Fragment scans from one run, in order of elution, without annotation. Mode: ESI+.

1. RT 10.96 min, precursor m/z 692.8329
138.093[4%] | 142.124[5%] | 271.079[4%] | 311.288[6%] | 370.310[4%] | 381.254[7%] | 410.266[10%] | 411.273[4%] | 436.281[100%] | 437.284[22%] | 439.285[4%] | 488.772[5%] | 488.878[5%] | 689.436[5%] | 690.534[4%] | 690.768[4%]

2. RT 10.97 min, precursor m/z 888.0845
158.962[6%] | 226.955[18%] | 271.857[6%] | 329.169[11%] | 362.922[7%] | 374.780[6%] | 379.919[6%] | 430.910[20%] | 455.314[100%] | 456.315[30%] | 457.316[14%] | 471.288[8%] | 489.344[6%] | 520.792[7%] | 594.280[7%] | 615.428[7%] | 757.957[6%] | 885.362[7%]

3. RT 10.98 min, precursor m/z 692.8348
410.265[7%] | 436.281[100%] | 437.285[25%] | 438.288[6%]

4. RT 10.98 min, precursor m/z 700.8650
158.964[36%] | 226.951[54%] | 271.077[21%] | 279.192[50%] | 280.198[24%] | 346.277[11%] | 362.928[15%] | 392.275[100%] | 393.282[37%] | 414.306[17%] | 430.913[55%] | 498.900[20%] | 567.883[11%] | 570.448[15%] | 570.499[13%] | 697.448[11%] | 698.443[11%] | 698.491[11%]

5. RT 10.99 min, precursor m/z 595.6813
173.074[83%] | 184.885[73%] | 186.126[50%] | 186.885[44%] | 244.125[47%] | 252.872[67%] | 282.336[42%] | 320.860[44%] | 473.385[46%] | 482.752[45%] | 525.307[94%] | 553.556[43%] | 591.281[45%] | 592.455[57%] | 592.871[41%] | 593.367[100%] | 593.405[71%] | 593.454[72%]

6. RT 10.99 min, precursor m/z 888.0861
226.951[7%] | 325.962[5%] | 326.864[4%] | 329.142[5%] | 349.171[4%] | 361.083[4%] | 455.312[100%] | 455.376[7%] | 456.315[34%] | 457.276[8%] | 457.324[13%] | 469.281[4%] | 469.376[6%] | 499.163[4%] | 719.457[5%] | 749.495[5%] | 885.614[6%] | 886.559[5%]

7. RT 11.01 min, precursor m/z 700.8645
150.092[9%] | 158.964[10%] | 226.951[23%] | 279.192[20%] | 280.194[8%] | 291.223[7%] | 362.928[9%] | 363.929[8%] | 392.276[100%] | 393.280[25%] | 394.285[10%] | 414.297[8%] | 430.913[27%] | 431.911[7%] | 498.897[7%] | 566.883[8%] | 570.445[16%] | 698.475[9%]

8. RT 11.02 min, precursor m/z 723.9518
217.097[50%] | 226.950[51%] | 252.882[62%] | 281.203[46%] | 284.211[57%] | 320.870[49%] | 441.294[48%] | 449.921[49%] | 469.307[54%] | 479.303[49%] | 487.290[47%] | 646.508[58%] | 659.557[53%] | 678.529[100%] | 679.532[70%] | 685.432[61%] | 721.462[73%] | 721.519[89%]

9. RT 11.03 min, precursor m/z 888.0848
226.944[6%] | 438.504[5%] | 455.314[100%] | 456.317[25%] | 457.319[9%] | 459.219[5%] | 533.256[8%] | 534.259[10%] | 592.263[7%] | 593.273[13%] | 595.273[9%] | 631.429[4%] | 825.589[4%] | 867.544[6%] | 884.578[4%] | 885.552[11%] | 885.684[4%] | 886.559[8%]

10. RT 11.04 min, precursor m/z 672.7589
158.963[17%] | 161.107[6%] | 187.069[5%] | 226.951[7%] | 265.959[5%] | 283.264[5%] | 401.941[7%] | 458.245[6%] | 524.823[4%] | 603.451[4%] | 631.404[4%] | 669.457[6%] | 669.936[5%] | 670.419[100%] | 670.717[6%]

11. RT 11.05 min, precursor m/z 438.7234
100.078[55%] | 141.073[40%] | 155.071[41%] | 184.199[44%] | 186.221[45%] | 203.124[41%] | 242.281[41%] | 283.323[39%] | 301.171[100%] | 302.176[45%] | 371.210[39%] | 384.128[46%] | 395.239[45%] | 406.709[40%] | 436.222[53%] | 436.360[47%] | 436.953[41%] | 437.173[66%]

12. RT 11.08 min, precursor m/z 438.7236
150.889[46%] | 177.179[47%] | 214.256[46%] | 217.095[46%] | 242.286[89%] | 259.114[48%] | 260.927[49%] | 270.995[46%] | 279.151[48%] | 283.125[57%] | 301.175[46%] | 302.180[47%] | 319.219[46%] | 365.345[47%] | 371.157[100%] | 401.241[43%] | 406.219[47%] | 436.220[53%]

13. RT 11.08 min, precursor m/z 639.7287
158.962[74%] | 226.959[68%] | 272.201[65%] | 273.302[63%] | 283.260[86%] | 292.206[72%] | 305.102[58%] | 362.942[56%] | 364.923[67%] | 386.310[73%] | 388.225[57%] | 419.221[56%] | 430.879[56%] | 541.920[60%] | 554.301[63%] | 569.315[100%] | 606.888[72%] | 614.406[74%]

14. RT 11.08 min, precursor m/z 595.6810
173.084[73%] | 216.149[48%] | 226.951[67%] | 282.974[66%] | 307.195[51%] | 313.208[51%] | 340.349[53%] | 362.927[68%] | 399.172[52%] | 441.328[57%] | 446.867[60%] | 474.333[52%] | 487.330[51%] | 525.294[100%] | 533.261[58%] | 554.380[52%] | 593.431[82%] | 593.463[54%]

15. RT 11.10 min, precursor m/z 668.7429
226.954[32%] | 283.269[18%] | 311.299[18%] | 362.924[30%] | 430.912[16%] | 474.237[100%] | 475.245[21%] | 476.235[52%] | 477.237[20%] | 633.439[17%] | 665.458[14%] | 666.994[14%]

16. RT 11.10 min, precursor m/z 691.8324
161.058[41%] | 178.087[24%] | 189.158[22%] | 197.034[30%] | 214.063[52%] | 420.228[73%] | 421.242[23%] | 436.278[34%] | 452.258[22%] | 496.215[28%] | 596.386[28%] | 614.398[62%] | 616.401[29%] | 628.414[44%] | 646.426[100%] | 647.426[55%] | 648.423[54%] | 689.520[25%]

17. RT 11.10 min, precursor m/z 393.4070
112.026[100%] | 122.101[46%] | 158.967[35%] | 167.034[57%] | 172.120[40%] | 226.951[37%] | 257.075[37%] | 271.070[38%] | 323.256[40%] | 378.742[35%] | 391.199[52%]

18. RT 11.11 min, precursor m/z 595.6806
158.962[58%] | 173.077[43%] | 226.951[100%] | 272.139[45%] | 327.357[46%] | 353.812[50%] | 362.926[52%] | 375.944[39%] | 383.231[41%] | 415.336[44%] | 419.731[51%] | 464.518[46%] | 488.894[40%] | 525.286[80%] | 526.314[43%] | 547.276[40%] | 563.407[55%] | 576.483[44%]

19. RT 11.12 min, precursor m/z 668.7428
227.955[27%] | 252.170[27%] | 294.938[33%] | 311.293[25%] | 362.925[82%] | 430.215[26%] | 430.916[44%] | 474.238[100%] | 475.237[39%] | 476.239[77%] | 477.227[24%] | 498.895[25%] | 537.909[26%] | 632.428[34%] | 633.429[23%] | 648.418[39%] | 664.452[25%] | 664.657[25%]

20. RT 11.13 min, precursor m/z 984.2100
158.961[53%] | 209.142[37%] | 226.953[100%] | 265.962[42%] | 270.969[44%] | 335.218[50%] | 339.198[39%] | 430.913[48%] | 558.347[36%] | 593.283[38%] | 633.219[65%] | 647.486[35%] | 657.271[35%] | 671.484[54%] | 672.487[41%] | 678.206[49%] | 715.859[35%] | 981.602[64%]

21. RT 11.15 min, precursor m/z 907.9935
158.964[11%] | 226.953[55%] | 494.567[14%] | 538.228[9%] | 539.245[100%] | 540.246[65%] | 541.239[16%] | 571.247[8%] | 575.270[8%] | 576.275[11%] | 615.259[10%] | 661.297[11%] | 702.857[13%] | 770.857[11%] | 845.547[8%] | 885.550[9%] | 904.567[22%] | 905.576[17%]

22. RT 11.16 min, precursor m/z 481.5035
171.140[27%] | 210.122[39%] | 242.279[32%] | 261.127[26%] | 283.173[26%] | 315.089[26%] | 324.238[28%] | 354.168[28%] | 401.941[26%] | 436.441[26%] | 438.297[29%] | 441.298[100%] | 442.263[31%] | 442.298[58%] | 443.301[28%] | 479.249[26%] | 479.296[41%] | 479.772[26%]

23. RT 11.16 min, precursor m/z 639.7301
106.954[59%] | 127.038[53%] | 214.153[48%] | 226.947[65%] | 283.271[87%] | 289.100[45%] | 301.044[53%] | 303.143[47%] | 426.263[49%] | 460.224[41%] | 507.401[100%] | 569.315[69%] | 589.487[49%] | 594.893[44%] | 637.083[42%] | 637.387[72%] | 637.432[68%] | 637.538[51%]

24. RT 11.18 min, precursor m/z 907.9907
186.098[9%] | 189.166[9%] | 226.952[36%] | 362.925[11%] | 494.564[13%] | 498.901[11%] | 539.246[100%] | 540.248[24%] | 541.262[10%] | 570.267[9%] | 575.266[14%] | 576.277[13%] | 579.246[9%] | 702.857[19%] | 903.563[11%] | 904.570[15%] | 905.566[11%] | 905.752[9%]

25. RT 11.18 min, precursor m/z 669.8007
149.099[39%] | 158.968[52%] | 221.231[35%] | 226.952[87%] | 231.220[37%] | 241.188[34%] | 243.179[33%] | 362.930[36%] | 395.216[36%] | 397.196[38%] | 414.305[52%] | 430.912[54%] | 535.342[39%] | 640.468[37%] | 666.482[33%] | 667.407[100%] | 667.497[43%] | 667.580[37%]

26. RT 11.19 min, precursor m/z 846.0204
136.108[47%] | 192.070[55%] | 226.954[100%] | 294.941[91%] | 309.240[52%] | 351.258[58%] | 361.273[53%] | 369.236[48%] | 373.200[51%] | 427.246[52%] | 511.316[55%] | 525.295[49%] | 570.326[51%] | 599.488[48%] | 647.497[87%] | 843.492[68%] | 843.568[83%] | 843.643[64%]

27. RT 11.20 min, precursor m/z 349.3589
151.105[54%] | 161.084[63%] | 166.018[49%] | 167.954[38%] | 172.037[38%] | 215.083[43%] | 218.166[61%] | 304.245[57%] | 318.193[38%] | 347.172[100%] | 347.198[54%] | 347.263[30%]

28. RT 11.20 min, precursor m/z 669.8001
129.994[30%] | 145.107[32%] | 158.963[47%] | 159.118[27%] | 226.953[43%] | 226.991[27%] | 265.961[32%] | 283.265[46%] | 284.260[31%] | 301.720[28%] | 311.294[42%] | 362.923[45%] | 389.230[26%] | 399.276[27%] | 414.308[26%] | 469.928[34%] | 667.398[100%] | 667.491[55%]

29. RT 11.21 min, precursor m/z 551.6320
156.078[8%] | 339.015[8%] | 364.171[11%] | 413.239[9%] | 419.833[8%] | 421.217[8%] | 441.216[15%] | 453.225[8%] | 475.298[9%] | 484.103[8%] | 497.278[100%] | 498.282[31%] | 531.330[9%] | 537.424[7%] | 548.404[10%] | 548.532[8%] | 549.423[13%] | 551.631[16%]

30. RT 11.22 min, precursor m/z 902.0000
226.949[55%] | 460.228[30%] | 492.250[18%] | 515.244[34%] | 516.255[19%] | 520.246[38%] | 521.248[30%] | 533.250[40%] | 539.242[24%] | 575.262[38%] | 576.268[19%] | 592.272[29%] | 593.274[100%] | 594.279[33%] | 595.285[16%] | 661.300[22%] | 770.840[28%] | 831.672[21%]

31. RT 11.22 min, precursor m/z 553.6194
122.095[6%] | 123.090[6%] | 136.117[5%] | 136.922[6%] | 263.163[7%] | 331.163[6%] | 412.657[6%] | 418.917[5%] | 441.219[13%] | 464.532[5%] | 497.280[100%] | 498.282[46%] | 520.362[7%] | 550.629[21%] | 551.051[6%] | 551.354[46%] | 551.634[7%] | 551.843[6%]

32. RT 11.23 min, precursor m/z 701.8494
136.048[13%] | 158.963[67%] | 173.077[35%] | 226.950[58%] | 257.096[21%] | 359.875[13%] | 362.926[32%] | 364.279[16%] | 370.237[14%] | 430.912[100%] | 498.895[20%] | 499.921[14%] | 549.413[13%] | 566.887[22%] | 669.460[16%] | 698.443[15%] | 699.501[17%] | 699.577[17%]

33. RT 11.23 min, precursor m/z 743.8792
216.922[59%] | 226.956[83%] | 235.126[58%] | 257.107[51%] | 266.972[58%] | 318.246[67%] | 359.878[52%] | 430.912[75%] | 443.313[58%] | 458.428[50%] | 469.927[91%] | 561.327[50%] | 674.300[57%] | 719.438[53%] | 740.601[52%] | 741.051[51%] | 741.475[72%] | 741.634[100%]

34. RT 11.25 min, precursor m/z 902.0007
226.950[17%] | 455.314[12%] | 492.252[12%] | 519.235[26%] | 520.246[41%] | 521.247[20%] | 533.255[27%] | 534.260[11%] | 575.272[21%] | 591.265[12%] | 592.269[43%] | 593.278[100%] | 594.279[48%] | 595.284[12%] | 757.427[14%] | 815.502[13%] | 869.521[14%] | 885.543[11%]

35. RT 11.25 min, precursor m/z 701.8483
119.084[19%] | 158.965[33%] | 173.082[17%] | 226.950[65%] | 271.081[27%] | 362.924[26%] | 430.913[100%] | 430.971[17%] | 431.912[41%] | 446.259[17%] | 498.902[34%] | 566.884[34%] | 571.518[18%] | 637.484[22%] | 681.493[21%] | 698.500[32%] | 699.410[17%] | 699.529[31%]

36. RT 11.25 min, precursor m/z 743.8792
159.963[47%] | 226.954[100%] | 265.960[45%] | 285.246[51%] | 325.231[42%] | 449.906[45%] | 468.891[47%] | 469.927[55%] | 472.905[42%] | 529.324[52%] | 529.837[59%] | 537.346[49%] | 537.917[50%] | 712.188[43%] | 740.472[76%] | 741.479[65%] | 741.553[73%] | 743.871[46%]

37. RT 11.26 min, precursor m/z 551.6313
130.158[65%] | 135.001[48%] | 151.164[54%] | 173.077[52%] | 203.136[55%] | 226.958[52%] | 246.113[51%] | 299.155[48%] | 312.329[62%] | 380.317[51%] | 464.525[67%] | 481.256[53%] | 497.282[78%] | 518.839[64%] | 540.839[51%] | 548.780[76%] | 549.581[56%] | 551.629[100%]

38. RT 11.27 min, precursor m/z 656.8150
160.966[9%] | 214.151[9%] | 226.950[16%] | 226.988[9%] | 291.184[9%] | 330.256[14%] | 348.251[100%] | 349.256[33%] | 362.926[10%] | 430.914[15%] | 526.428[17%] | 587.456[11%] | 591.500[9%] | 653.421[13%] | 653.432[21%] | 653.794[9%] | 654.423[11%] | 654.460[14%]

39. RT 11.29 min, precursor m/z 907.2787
226.951[88%] | 430.911[21%] | 494.569[37%] | 534.255[25%] | 576.270[18%] | 592.263[16%] | 593.278[26%] | 594.282[43%] | 595.281[34%] | 596.281[21%] | 634.888[17%] | 702.862[23%] | 770.856[18%] | 902.551[26%] | 903.560[100%] | 904.560[74%] | 905.567[38%] | 905.682[20%]

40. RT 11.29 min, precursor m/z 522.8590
108.086[40%] | 151.105[38%] | 186.885[34%] | 199.171[31%] | 270.313[59%] | 317.910[35%] | 320.867[70%] | 353.282[39%] | 388.940[48%] | 455.319[73%] | 462.040[34%] | 488.835[36%] | 492.299[36%] | 520.281[33%] | 520.335[50%] | 520.575[37%] | 521.315[100%] | 521.343[42%]

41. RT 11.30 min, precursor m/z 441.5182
133.080[9%] | 203.059[7%] | 238.952[7%] | 268.304[8%] | 274.004[9%] | 299.158[7%] | 311.314[7%] | 333.409[8%] | 340.186[7%] | 385.288[7%] | 425.237[9%] | 438.234[18%] | 438.503[100%] | 439.235[12%] | 439.336[7%] | 439.447[7%] | 439.504[61%] | 441.514[10%]

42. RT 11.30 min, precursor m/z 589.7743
137.122[47%] | 163.113[46%] | 173.079[58%] | 184.913[47%] | 252.876[100%] | 257.255[53%] | 309.194[49%] | 315.011[47%] | 351.228[51%] | 352.897[47%] | 391.849[49%] | 425.196[58%] | 456.852[48%] | 499.370[46%] | 525.291[96%] | 561.380[46%] | 587.463[63%] | 587.565[57%]

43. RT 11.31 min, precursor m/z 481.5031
141.128[22%] | 171.044[21%] | 202.164[25%] | 217.049[23%] | 235.933[29%] | 243.119[28%] | 244.123[21%] | 254.140[24%] | 257.264[22%] | 288.897[25%] | 308.191[21%] | 325.184[26%] | 329.139[24%] | 372.162[21%] | 437.397[31%] | 441.298[100%] | 459.303[22%] | 481.508[26%]

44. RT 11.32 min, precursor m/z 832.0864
227.011[37%] | 253.136[24%] | 255.130[21%] | 266.029[21%] | 377.374[25%] | 422.369[22%] | 431.023[21%] | 433.432[21%] | 441.410[29%] | 523.608[41%] | 534.519[22%] | 547.533[27%] | 618.641[34%] | 660.694[21%] | 729.754[100%] | 730.759[50%] | 814.867[24%] | 829.754[83%]

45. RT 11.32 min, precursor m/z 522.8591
95.111[47%] | 123.070[34%] | 125.164[36%] | 184.944[42%] | 206.209[35%] | 247.268[43%] | 279.255[33%] | 318.916[36%] | 320.955[33%] | 340.917[33%] | 366.042[33%] | 389.069[50%] | 455.431[100%] | 464.653[36%] | 480.524[38%] | 506.067[44%] | 519.608[33%] | 520.393[36%]

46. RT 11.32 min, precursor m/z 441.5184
130.017[78%] | 183.109[85%] | 214.180[96%] | 218.156[81%] | 246.130[74%] | 266.030[91%] | 304.228[72%] | 314.330[70%] | 359.244[89%] | 373.196[78%] | 373.266[72%] | 375.298[74%] | 398.335[65%] | 399.352[78%] | 438.509[57%] | 439.261[87%] | 439.360[100%] | 439.439[61%]

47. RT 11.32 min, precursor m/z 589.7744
149.019[26%] | 269.934[30%] | 280.264[26%] | 281.294[43%] | 295.011[29%] | 303.063[26%] | 325.287[35%] | 421.281[32%] | 423.298[29%] | 431.009[27%] | 524.961[57%] | 525.419[39%] | 526.435[28%] | 552.982[32%] | 555.948[32%] | 573.553[34%] | 587.613[73%] | 587.651[100%]

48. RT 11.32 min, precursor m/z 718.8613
122.129[17%] | 132.138[13%] | 149.177[11%] | 159.002[18%] | 180.149[13%] | 244.990[10%] | 271.122[11%] | 436.396[100%] | 437.400[41%] | 444.349[14%] | 448.027[14%] | 484.397[10%] | 485.032[10%] | 625.698[11%] | 656.107[11%] | 716.612[11%] | 716.676[19%] | 717.015[11%]

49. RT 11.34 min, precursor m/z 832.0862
181.140[5%] | 207.201[7%] | 227.065[8%] | 237.231[5%] | 349.407[6%] | 421.470[5%] | 505.606[5%] | 523.737[6%] | 546.729[6%] | 617.793[7%] | 729.928[23%] | 730.933[8%] | 731.946[5%] | 814.074[5%] | 829.889[5%] | 829.982[9%] | 830.049[6%] | 832.091[100%]

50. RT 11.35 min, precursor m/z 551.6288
126.127[10%] | 156.152[10%] | 179.200[12%] | 243.248[9%] | 283.172[9%] | 363.353[10%] | 451.511[12%] | 465.479[9%] | 478.575[10%] | 481.507[29%] | 485.365[9%] | 497.524[12%] | 508.549[9%] | 548.856[14%] | 549.490[14%] | 549.620[18%] | 550.083[11%] | 551.628[100%]

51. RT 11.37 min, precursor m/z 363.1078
92.023[5%] | 122.154[6%] | 130.053[6%] | 159.041[58%] | 159.070[6%] | 177.064[5%] | 219.200[6%] | 227.061[100%] | 228.067[10%] | 231.195[7%] | 265.200[5%] | 305.297[6%] | 314.345[6%] | 322.116[5%] | 360.345[6%] | 361.290[5%] | 361.326[25%] | 361.416[5%]

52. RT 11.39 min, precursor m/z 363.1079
91.020[8%] | 124.141[8%] | 159.040[67%] | 160.042[7%] | 184.976[10%] | 206.189[7%] | 223.234[9%] | 226.969[8%] | 227.061[100%] | 228.059[7%] | 252.992[7%] | 278.271[11%] | 320.346[7%] | 361.348[12%] | 361.405[16%]

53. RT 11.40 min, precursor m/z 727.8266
227.058[72%] | 260.285[45%] | 415.295[41%] | 453.461[40%] | 455.536[40%] | 457.071[48%] | 463.479[42%] | 469.557[52%] | 472.524[100%] | 474.537[40%] | 657.679[72%] | 662.839[55%] | 666.906[55%] | 685.770[44%] | 685.875[64%] | 689.857[44%] | 699.319[47%] | 725.776[52%]

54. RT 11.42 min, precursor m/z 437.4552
130.048[60%] | 149.095[54%] | 195.214[46%] | 251.840[63%] | 271.257[62%] | 301.116[50%] | 301.327[100%] | 321.016[43%] | 321.358[58%] | 367.328[64%] | 371.359[37%] | 412.149[57%] | 434.512[59%] | 435.406[50%] | 435.487[39%]

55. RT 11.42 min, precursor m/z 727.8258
159.045[30%] | 227.057[41%] | 233.269[27%] | 264.305[26%] | 333.340[35%] | 355.065[24%] | 389.057[26%] | 463.485[24%] | 472.520[100%] | 535.536[29%] | 557.639[24%] | 593.109[33%] | 645.878[23%] | 657.682[31%] | 661.837[26%] | 685.768[62%] | 724.834[38%] | 725.850[28%]

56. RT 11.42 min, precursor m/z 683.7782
150.198[51%] | 159.043[95%] | 227.055[69%] | 229.063[45%] | 301.279[41%] | 311.341[45%] | 345.394[55%] | 363.102[47%] | 430.410[43%] | 431.526[52%] | 448.120[41%] | 463.119[46%] | 613.628[83%] | 616.897[42%] | 618.776[68%] | 640.828[53%] | 681.807[100%] | 681.934[43%]

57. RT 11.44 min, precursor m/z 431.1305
135.144[7%] | 159.040[13%] | 163.190[4%] | 165.169[6%] | 221.242[5%] | 227.061[100%] | 363.098[10%] | 429.380[5%] | 429.521[13%]

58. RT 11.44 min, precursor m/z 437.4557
159.041[71%] | 165.168[68%] | 173.176[62%] | 177.029[85%] | 184.972[63%] | 201.218[62%] | 214.227[76%] | 233.098[57%] | 237.044[59%] | 303.129[73%] | 305.115[66%] | 319.395[60%] | 321.019[65%] | 334.697[63%] | 357.319[62%] | 399.433[56%] | 435.436[90%] | 435.509[100%]

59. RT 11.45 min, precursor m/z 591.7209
135.070[4%] | 172.190[5%] | 173.160[5%] | 272.300[5%] | 279.329[100%] | 280.333[23%] | 389.037[5%] | 421.477[5%] | 455.539[6%] | 457.057[7%] | 520.658[4%] | 525.473[4%] | 525.545[6%] | 526.549[6%] | 547.543[4%] | 589.639[6%] | 589.680[7%] | 589.754[6%]

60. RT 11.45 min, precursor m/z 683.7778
130.055[75%] | 144.117[82%] | 161.177[66%] | 312.033[75%] | 313.381[68%] | 363.111[72%] | 382.459[77%] | 393.133[77%] | 398.439[66%] | 451.454[68%] | 460.155[75%] | 479.366[79%] | 546.003[91%] | 613.643[85%] | 642.791[71%] | 642.852[79%] | 680.844[65%] | 681.845[100%]

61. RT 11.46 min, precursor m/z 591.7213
279.327[100%] | 280.331[16%] | 281.332[6%] | 520.651[5%] | 525.538[8%] | 526.550[6%] | 588.750[10%] | 589.688[4%] | 589.764[7%]

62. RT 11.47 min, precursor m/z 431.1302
159.041[8%] | 177.194[9%] | 184.971[9%] | 205.227[9%] | 216.224[10%] | 227.060[100%] | 227.100[9%] | 229.066[9%] | 297.085[8%] | 321.025[16%] | 363.108[17%] | 415.451[7%] | 428.475[9%] | 428.512[7%] | 428.904[8%] | 429.457[8%] | 429.493[17%] | 429.525[26%]

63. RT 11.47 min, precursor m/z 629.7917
127.098[44%] | 159.045[71%] | 184.988[58%] | 192.123[47%] | 197.254[53%] | 199.213[46%] | 227.059[100%] | 276.298[50%] | 331.290[47%] | 333.401[46%] | 343.373[46%] | 431.118[78%] | 456.507[52%] | 562.635[47%] | 617.727[54%] | 626.803[83%] | 627.691[51%] | 627.781[97%]

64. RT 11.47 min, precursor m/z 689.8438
150.199[64%] | 261.308[67%] | 266.093[84%] | 337.385[62%] | 343.336[64%] | 363.390[62%] | 431.114[100%] | 456.531[66%] | 476.547[64%] | 477.050[71%] | 608.737[75%] | 622.732[66%] | 648.810[73%] | 674.216[67%] | 676.854[77%] | 685.887[77%] | 687.730[89%] | 687.799[85%]

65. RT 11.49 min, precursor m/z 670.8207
112.106[28%] | 164.118[29%] | 194.117[32%] | 227.059[100%] | 235.242[28%] | 249.235[30%] | 255.180[30%] | 261.262[29%] | 301.337[30%] | 402.130[40%] | 553.155[30%] | 607.783[31%] | 610.762[62%] | 611.770[49%] | 667.721[66%] | 668.727[43%] | 668.860[34%] | 668.943[38%]

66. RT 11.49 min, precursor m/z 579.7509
107.005[53%] | 250.219[41%] | 293.311[42%] | 380.100[59%] | 442.512[39%] | 476.029[40%] | 492.785[59%] | 493.476[41%] | 497.432[39%] | 510.032[39%] | 511.521[68%] | 536.836[70%] | 541.695[51%] | 576.655[40%] | 576.767[45%] | 577.135[42%] | 577.665[100%] | 577.778[53%]

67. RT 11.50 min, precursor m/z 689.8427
159.036[39%] | 198.075[38%] | 214.189[38%] | 217.021[37%] | 227.058[41%] | 257.224[89%] | 262.315[38%] | 416.991[37%] | 435.441[36%] | 464.520[40%] | 588.771[45%] | 648.818[39%] | 649.820[53%] | 676.813[44%] | 686.781[100%] | 687.729[41%] | 687.791[38%] | 687.834[58%]

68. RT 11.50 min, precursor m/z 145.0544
75.975[6%] | 103.978[6%] | 104.004[60%] | 105.004[6%] | 106.005[45%] | 122.024[92%] | 123.025[5%] | 124.024[46%] | 125.030[6%] | 132.024[100%] | 133.025[6%] | 133.043[5%] | 134.024[25%] | 145.050[18%]

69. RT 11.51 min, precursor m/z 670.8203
184.164[42%] | 255.098[35%] | 257.091[37%] | 266.095[41%] | 295.076[53%] | 363.113[78%] | 374.453[49%] | 402.135[87%] | 433.401[40%] | 499.151[46%] | 610.763[96%] | 611.762[49%] | 624.866[39%] | 639.713[38%] | 648.410[37%] | 667.724[63%] | 668.728[100%] | 668.929[51%]

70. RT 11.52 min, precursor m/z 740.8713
145.168[18%] | 159.042[19%] | 227.062[47%] | 238.164[20%] | 266.095[43%] | 305.132[18%] | 312.093[19%] | 322.376[19%] | 329.399[19%] | 431.120[22%] | 462.496[100%] | 463.499[48%] | 464.500[40%] | 466.141[19%] | 470.161[20%] | 716.841[19%] | 737.826[33%] | 738.837[50%]

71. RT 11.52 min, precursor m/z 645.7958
108.130[70%] | 217.024[42%] | 312.093[46%] | 327.344[45%] | 337.411[40%] | 363.334[47%] | 388.473[91%] | 403.405[42%] | 427.509[41%] | 481.505[39%] | 501.570[38%] | 510.811[41%] | 520.569[39%] | 531.513[47%] | 643.773[100%] | 643.815[69%] | 644.135[41%] | 644.287[42%]

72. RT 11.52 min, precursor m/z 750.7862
175.162[6%] | 227.059[12%] | 333.235[9%] | 653.636[7%] | 669.671[6%] | 683.754[12%] | 693.684[11%] | 694.679[11%] | 709.724[100%] | 710.730[55%] | 711.724[46%] | 712.726[18%] | 713.728[7%] | 747.199[6%] | 747.916[7%] | 748.214[9%] | 748.805[6%] | 748.944[6%]

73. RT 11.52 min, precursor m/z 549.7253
136.178[33%] | 150.198[28%] | 159.042[29%] | 173.163[31%] | 227.067[32%] | 303.286[33%] | 305.247[30%] | 345.394[28%] | 363.330[29%] | 400.942[29%] | 404.412[37%] | 465.466[100%] | 481.498[57%] | 482.501[31%] | 483.504[33%] | 519.089[38%] | 543.639[29%] | 547.605[48%]

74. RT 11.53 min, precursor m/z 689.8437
150.098[39%] | 181.081[40%] | 194.148[38%] | 227.004[54%] | 309.276[55%] | 328.345[96%] | 388.384[62%] | 431.020[41%] | 434.871[41%] | 441.399[51%] | 489.434[40%] | 563.489[37%] | 648.651[100%] | 649.657[42%] | 686.611[98%] | 686.708[75%] | 687.541[72%] | 687.634[43%]

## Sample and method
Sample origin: Cyanobacteria
Instrument: maXis
Study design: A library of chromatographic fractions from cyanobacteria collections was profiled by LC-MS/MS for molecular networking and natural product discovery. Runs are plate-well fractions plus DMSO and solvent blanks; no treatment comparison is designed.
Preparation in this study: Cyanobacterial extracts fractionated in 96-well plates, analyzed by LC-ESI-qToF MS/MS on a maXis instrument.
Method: LC-ESI-qToF MS/MS, maXis
Project: Cyanobacteria
